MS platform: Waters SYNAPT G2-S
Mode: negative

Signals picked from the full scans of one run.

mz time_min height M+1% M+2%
332.150 6.29 3.2e2 - -
337.128 6.31 2.8e3 - -
429.171 6.31 2.1e3 - -
411.161 6.31 1.6e3 - -
423.122 6.31 1.2e3 - -
417.206 6.31 1.1e3 - -
353.030 6.31 7.3e2 - -
557.124 6.31 7.3e2 - -
266.137 6.31 6.4e2 - -
204.979 6.31 5.1e2 - -
445.201 6.31 4.0e2 - -
427.156 6.31 3.4e2 - -
391.147 6.31 2.3e2 - -
200.128 6.32 3.9e3 - -
212.128 6.32 2.6e3 - -
473.067 6.32 2.6e3 - -
375.198 6.32 2.5e3 - -
196.097 6.32 2.1e3 - -
271.153 6.32 1.5e3 - -
385.182 6.32 1.4e3 - -
371.203 6.32 1.0e3 - -
514.066 6.32 5.8e2 - -
284.148 6.32 4.6e2 - -
341.119 6.32 3.3e2 - -
223.132 6.32 2.7e2 - -
285.076 6.34 2.5e3 - -
1003.496 6.34 2.1e3 - -
329.157 6.34 2.0e3 - -
297.169 6.34 1.4e3 - -
497.197 6.34 1.1e3 - -
406.131 6.34 1.0e3 - -
407.165 6.34 9.0e2 - -
433.203 6.34 8.3e2 - -
222.112 6.34 7.7e2 - -
1033.193 6.34 7.5e2 43 -
351.177 6.34 7.3e2 - -
407.129 6.34 6.4e2 - -
1003.191 6.34 4.2e2 - -
530.060 6.34 3.7e2 - -
179.055 6.34 3.4e2 - -
175.024 6.36 3.7e3 - -
113.024 6.36 3.4e3 - -
455.187 6.36 1.9e3 - -
155.107 6.36 1.9e3 - -
351.014 6.36 1.9e3 - -
193.034 6.36 1.7e3 - -
352.119 6.36 1.4e3 - -
334.163 6.36 1.3e3 - -
399.198 6.36 7.2e2 - -
392.988 6.36 5.0e2 - -
383.203 6.36 4.7e2 - -
265.141 6.36 3.1e2 - -
532.214 6.36 2.9e2 - -
341.194 6.36 2.2e2 - -
304.119 6.38 2.9e3 - -
215.127 6.38 1.8e3 - -
459.218 6.38 7.8e2 - -
349.128 6.38 7.4e2 - -
263.126 6.38 6.1e2 - -
128.034 6.38 5.3e2 - -
431.222 6.38 5.2e2 - -
393.187 6.38 4.5e2 - -
283.153 6.38 4.5e2 - -
389.215 6.38 3.4e2 - -
279.120 6.38 3.3e2 - -
719.301 6.39 3.7e3 87 -
393.060 6.39 1.9e3 30 -
457.202 6.39 1.9e3 37 -
249.114 6.39 1.8e3 - -
389.176 6.39 1.5e3 19 -
292.120 6.39 1.4e3 - -
163.039 6.39 9.9e2 - -
367.172 6.39 9.5e2 - -
437.175 6.39 9.4e2 - -
491.280 6.39 6.1e2 - -
229.142 6.39 5.7e2 - -
317.142 6.39 5.3e2 - -
181.052 6.39 4.3e2 - -
327.142 6.39 3.2e2 - -
974.179 6.39 3.1e2 - -
356.150 6.41 3.0e3 29 -
367.009 6.41 1.2e3 - -
348.143 6.41 1.1e3 - -
711.804 6.41 9.1e2 - -
737.238 6.41 6.7e2 - -
264.126 6.41 4.2e2 - -
515.279 6.41 4.2e2 - -
199.995 6.41 3.8e2 - -
257.080 6.44 3.1e3 20 -
367.045 6.44 9.6e2 - -
475.081 6.44 8.0e2 - -
257.137 6.44 5.6e2 - -
681.063 6.44 3.7e2 - -
363.014 6.44 3.3e2 - -
283.058 6.46 3.8e3 - -
241.085 6.46 3.7e3 20 -
364.175 6.46 3.0e3 - -
212.128 6.46 3.0e3 - -
349.162 6.46 1.4e3 27 -
297.037 6.46 7.6e2 - -
1003.180 6.46 7.0e2 - -
344.149 6.46 6.4e2 - -
267.121 6.46 6.1e2 - -
386.160 6.46 5.8e2 - -
389.023 6.46 5.2e2 - -
423.159 6.46 4.9e2 - -
527.080 6.46 4.0e2 - -
279.157 6.46 3.9e2 - -
465.212 6.46 2.7e2 - -
413.213 6.47 4.1e3 28 -
135.044 6.47 9.1e2 - -
309.131 6.47 8.7e2 - -
527.242 6.47 4.8e2 - -
266.138 6.47 3.3e2 - -
378.153 6.47 2.9e2 - -
147.044 6.47 2.8e2 - -
696.299 6.49 3.6e3 77 -
665.065 6.49 2.9e3 - -
215.127 6.49 2.2e3 - -
411.197 6.49 1.5e3 31 -
255.158 6.49 1.3e3 - -
404.992 6.49 7.6e2 - -
362.160 6.49 7.4e2 - -
389.027 6.49 5.6e2 - -
431.184 6.49 5.3e2 - -
321.617 6.49 5.0e2 - -
344.025 6.49 4.8e2 - -
315.177 6.49 4.5e2 - -
328.119 6.49 3.8e2 - -
389.211 6.49 3.7e2 - -
509.233 6.49 3.0e2 - -
283.115 6.49 3.0e2 - -
682.047 6.49 2.8e2 - -
512.261 6.51 4.4e3 29 -
419.223 6.51 2.5e3 13 -
643.085 6.51 1.7e3 42 -
268.153 6.51 7.7e2 - -
691.178 6.51 7.0e2 - -
358.996 6.51 6.4e2 - -
119.049 6.51 5.5e2 - -
323.144 6.51 3.9e2 - -
286.040 6.51 3.7e2 - -
473.268 6.51 3.6e2 - -
296.614 6.51 3.0e2 - -
256.153 6.52 3.8e3 8 -
495.216 6.52 3.4e3 26 -
427.191 6.52 3.2e3 22 -
615.328 6.52 3.0e3 - -
385.182 6.52 1.3e3 - -
349.198 6.52 1.0e3 - -
121.029 6.52 9.8e2 - -
688.141 6.52 7.1e2 - -
555.037 6.52 6.7e2 - -
295.152 6.52 6.5e2 - -
313.163 6.52 6.3e2 - -
358.129 6.52 5.5e2 - -
667.062 6.52 4.3e2 - -
297.113 6.52 4.3e2 - -
291.088 6.52 3.9e2 - -
285.167 6.52 3.5e2 - -
321.658 6.52 3.4e2 - -
397.181 6.52 3.2e2 - -
834.307 6.52 3.1e2 - -
321.719 6.52 2.9e2 - -
467.186 6.54 3.6e3 - -
343.022 6.54 2.6e3 - -
270.169 6.54 2.5e3 - -
299.053 6.54 1.5e3 - -
1001.480 6.54 1.3e3 - -
245.047 6.54 1.2e3 - -
660.109 6.54 1.2e3 38 -
666.068 6.54 1.0e3 - -
440.987 6.54 9.1e2 - -
681.040 6.54 8.8e2 - -
400.995 6.54 8.0e2 - -
345.146 6.54 7.0e2 - -
388.176 6.54 6.5e2 - -
690.122 6.54 4.2e2 45 -
373.219 6.54 3.5e2 - -
379.008 6.56 1.2e3 - -
529.058 6.56 1.1e3 - -
660.117 6.56 7.8e2 59 -
373.181 6.56 6.3e2 - -
181.122 6.56 5.4e2 - -
403.191 6.56 4.9e2 - -
373.253 6.56 4.6e2 - -
674.125 6.56 4.2e2 - -
391.192 6.56 4.1e2 - -
393.153 6.56 3.7e2 - -
419.007 6.56 3.6e2 - -
323.147 6.56 3.0e2 - -
364.993 6.58 4.4e3 20 8
215.127 6.58 2.1e3 - -
403.228 6.58 1.9e3 - -
232.974 6.58 7.3e2 - -
258.989 6.58 6.9e2 - -
201.021 6.58 5.4e2 - -
421.184 6.58 5.1e2 - -
321.645 6.58 4.5e2 - -
274.109 6.58 4.2e2 - -
239.090 6.58 4.1e2 - -
279.158 6.58 3.9e2 - -
321.672 6.58 2.2e2 - -
413.213 6.59 3.5e3 - -
376.139 6.59 3.2e3 20 -
162.022 6.59 2.0e3 - -
199.133 6.59 2.0e3 - -
285.038 6.59 1.5e3 - -
451.152 6.59 8.2e2 - -
419.227 6.59 6.3e2 - -
499.169 6.59 5.5e2 - -
308.146 6.59 5.3e2 - -
323.182 6.59 3.2e2 - -
445.240 6.59 2.9e2 - -
227.127 6.62 2.8e3 12 -
183.138 6.62 2.0e3 - -
269.137 6.62 1.6e3 - -
225.111 6.62 1.4e3 - -
316.119 6.62 1.2e3 - -
348.146 6.62 5.4e2 - -
251.126 6.62 4.0e2 - -
460.250 6.62 3.7e2 - -
351.144 6.64 3.8e3 - -
270.169 6.64 2.6e3 - -
425.176 6.64 2.0e3 - -
319.045 6.64 1.8e3 15 -
513.132 6.64 1.7e3 - -
459.086 6.64 1.0e3 - -
283.189 6.64 7.5e2 - -
367.208 6.64 7.0e2 - -
974.182 6.64 5.6e2 - -
395.199 6.64 5.5e2 - -
319.156 6.64 5.3e2 - -
387.162 6.64 4.2e2 - -
281.173 6.64 3.7e2 - -
501.090 6.64 3.5e2 - -
459.218 6.64 3.5e2 - -
509.033 6.64 2.8e2 - -
271.152 6.66 1.6e3 - -
369.117 6.66 1.0e3 - -
389.212 6.66 5.1e2 - -
390.189 6.66 2.4e2 - -
356.149 6.67 2.0e3 28 -
157.122 6.67 1.9e3 - -
365.156 6.67 8.1e2 - -
120.996 6.67 8.0e2 - -
273.168 6.67 6.3e2 - -
1004.184 6.67 4.1e2 - -
339.177 6.67 3.9e2 - -
203.081 6.67 3.2e2 - -
341.193 6.67 3.1e2 - -
243.158 6.67 2.7e2 - -
348.178 6.67 2.4e2 - -
254.138 6.69 4.1e3 - -
149.060 6.69 2.2e3 - -
379.139 6.69 1.8e3 - -
267.157 6.69 1.6e3 - -
974.170 6.69 4.5e2 - -
443.188 6.69 4.1e2 - -
214.963 6.69 2.9e2 - -
385.182 6.71 2.6e3 - -
417.207 6.71 2.0e3 28 -
509.233 6.71 1.2e3 35 -
307.028 6.71 6.8e2 - -
536.243 6.71 5.9e2 46 -
319.118 6.71 4.8e2 - -
199.995 6.71 3.6e2 - -
460.230 6.71 3.3e2 - -
350.195 6.71 3.2e2 - -
486.585 6.71 3.0e2 - -
361.160 6.71 2.8e2 - -
380.009 6.71 2.5e2 - -
429.208 6.72 2.1e3 20 -
265.142 6.72 1.8e3 - -
346.165 6.72 1.0e3 - -
257.174 6.72 5.6e2 - -
333.152 6.72 5.5e2 - -
299.183 6.72 3.2e2 - -
551.244 6.72 3.2e2 - -
191.019 6.72 2.9e2 - -
225.147 6.74 7.5e2 - -
419.168 6.74 7.0e2 - -
278.137 6.74 5.4e2 - -
209.116 6.74 5.2e2 - -
183.138 6.76 1.1e3 - -
539.240 6.76 8.9e2 - -
407.274 6.76 6.7e2 - -
283.151 6.76 4.2e2 - -
388.176 6.76 3.9e2 - -
403.228 6.78 2.0e3 - -
345.151 6.78 1.8e3 - -
290.997 6.78 6.7e2 - -
288.088 6.78 6.6e2 - -
1003.185 6.78 4.9e2 - -
239.126 6.78 4.5e2 - -
243.031 6.78 3.6e2 - -
299.148 6.78 3.4e2 - -
301.037 6.78 3.3e2 - -
358.165 6.78 2.7e2 - -
358.131 6.78 2.5e2 - -
371.201 6.78 2.5e2 - -
339.030 6.80 8.0e2 - -
362.144 6.80 3.4e2 - -
255.158 6.82 4.2e3 - -
257.079 6.82 2.0e3 - -
381.186 6.82 1.6e3 20 -
397.215 6.82 1.2e3 - -
313.068 6.82 9.7e2 - -
378.005 6.82 9.5e2 - -
215.127 6.82 7.5e2 - -
449.215 6.82 6.1e2 - -
247.098 6.82 4.8e2 - -
383.040 6.82 4.1e2 - -
413.174 6.82 2.8e2 - -
351.178 6.82 2.7e2 - -
925.459 6.82 2.6e2 - -
268.034 6.82 2.6e2 - -
495.251 6.82 2.5e2 - -
341.156 6.84 3.3e3 - -
330.133 6.84 2.2e3 - -
429.207 6.84 1.7e3 - -
213.147 6.84 1.5e3 - -
281.136 6.84 1.5e3 - -
393.023 6.84 1.5e3 26 -
162.022 6.84 1.4e3 - -
454.147 6.84 8.7e2 - -
404.168 6.84 7.8e2 - -
362.065 6.84 7.5e2 - -
529.255 6.84 6.2e2 - -
211.132 6.84 3.8e2 - -
247.007 6.84 3.5e2 - -
306.134 6.84 2.6e2 - -
267.156 6.84 2.4e2 - -
530.061 6.84 2.3e2 - -
471.580 6.84 2.2e2 - -
412.201 6.84 2.1e2 - -
439.190 6.86 2.7e3 34 -
288.124 6.86 1.6e3 20 -
417.207 6.86 1.4e3 - -
370.979 6.86 9.2e2 - -
527.040 6.86 7.2e2 - -
441.206 6.86 3.8e2 - -
269.172 6.86 2.2e2 - -
242.137 6.87 3.6e3 - -
399.196 6.87 1.6e3 - -
541.256 6.87 1.3e3 - -
181.121 6.87 5.3e2 - -
500.221 6.87 5.1e2 45 -
153.018 6.87 5.0e2 - -
365.995 6.87 3.3e2 - -
429.243 6.87 3.3e2 - -
264.123 6.89 6.4e2 - -
391.172 6.89 6.4e2 - -
385.081 6.89 5.8e2 - -
402.165 6.89 5.7e2 - -
366.190 6.89 5.3e2 - -
349.194 6.89 3.3e2 - -
551.247 6.89 3.2e2 - -
287.147 6.89 2.9e2 - -
555.105 6.89 2.5e2 - -
501.089 6.89 2.5e2 - -
268.152 6.91 1.3e3 - -
213.021 6.91 7.2e2 - -
298.051 6.91 5.5e2 - -
415.090 6.91 4.7e2 - -
375.010 6.91 4.6e2 - -
293.990 6.91 3.9e2 - -
305.134 6.91 2.7e2 - -
320.932 6.91 2.6e2 - -
229.142 6.92 1.7e3 - -
956.440 6.92 1.7e3 - -
271.152 6.92 1.7e3 - -
431.222 6.92 1.4e3 - -
283.117 6.92 6.7e2 27 -
421.156 6.92 6.6e2 - -
463.193 6.92 6.2e2 - -
487.185 6.92 4.5e2 - -
377.153 6.92 3.3e2 - -
394.000 6.92 3.0e2 - -
266.137 6.94 2.6e3 18 -
367.044 6.94 1.6e3 18 -
417.207 6.94 1.1e3 - -
500.719 6.94 6.2e2 62 -
262.142 6.94 5.2e2 - -
327.105 6.94 5.2e2 - -
367.134 6.94 4.8e2 - -
281.172 6.94 4.1e2 - -
195.138 6.94 3.7e2 - -
368.148 6.94 3.6e2 - -
392.986 6.94 3.1e2 - -
943.163 6.94 3.0e2 - -
319.173 6.96 3.1e3 - -
193.034 6.96 9.0e2 - -
409.184 6.96 5.6e2 - -
211.096 6.96 4.6e2 - -
307.115 6.96 4.2e2 - -
346.167 6.96 2.9e2 - -
347.169 6.96 2.3e2 - -
351.213 6.99 1.5e3 - -
275.002 6.99 1.5e3 18 -
